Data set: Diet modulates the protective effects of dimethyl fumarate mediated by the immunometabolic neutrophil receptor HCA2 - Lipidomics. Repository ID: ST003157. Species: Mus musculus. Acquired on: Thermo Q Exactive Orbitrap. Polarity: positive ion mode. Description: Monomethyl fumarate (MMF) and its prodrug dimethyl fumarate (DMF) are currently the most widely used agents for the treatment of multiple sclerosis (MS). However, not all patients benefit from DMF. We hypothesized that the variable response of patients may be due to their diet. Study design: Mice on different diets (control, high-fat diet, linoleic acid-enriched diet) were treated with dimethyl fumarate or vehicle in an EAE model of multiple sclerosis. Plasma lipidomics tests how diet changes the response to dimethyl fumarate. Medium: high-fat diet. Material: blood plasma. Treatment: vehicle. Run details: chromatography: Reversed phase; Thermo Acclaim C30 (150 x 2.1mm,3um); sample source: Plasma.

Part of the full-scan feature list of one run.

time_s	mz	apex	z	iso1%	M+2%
904	1215.992	5.4e5	2	221	-
904	1250.485	5.1e5	-	-	-
904	864.645	4.9e5	1	60	-
904	1284.486	4.1e5	-	-	-
904	1690.319	3.6e5	-	-	-
904	963.615	3.0e5	-	-	-
904	870.635	2.6e5	-	-	-
904	804.551	2.5e5	-	-	-
904	576.570	2.5e5	-	-	-
904	878.139	2.1e5	-	-	-
904	1544.256	2.0e5	-	-	-
907	877.638	8.5e6	1	49	14
907	641.587	3.5e6	1	48	10
907	822.633	3.4e6	1	54	-
907	804.587	2.7e6	1	48	-
907	945.626	2.2e6	1	50	17
907	826.569	1.5e6	1	49	-
907	1013.613	1.3e6	1	65	15
907	825.622	1.3e6	1	51	20
907	1569.271	1.2e6	-	-	-
907	1614.233	9.5e5	-	-	-
907	750.576	8.5e5	-	-	-
907	810.153	8.1e5	-	-	-
907	1203.483	8.0e5	-	-	-
907	867.609	8.0e5	1	41	41
907	1081.600	8.0e5	1	59	12
907	1591.249	6.9e5	1	140	-
907	894.559	5.5e5	1	54	-
907	861.685	4.9e5	-	-	-
907	1149.591	4.8e5	1	55	-
907	959.641	4.6e5	1	46	-
907	962.545	4.2e5	1	49	-
907	935.594	4.0e5	-	-	-
907	800.553	3.8e5	-	-	-
907	1027.630	3.2e5	-	-	-
907	670.635	2.8e5	-	-	-
907	846.719	2.7e5	-	-	-
907	1030.600	2.6e5	-	-	-
907	844.146	2.6e5	-	-	-
907	1003.584	2.5e5	-	-	-
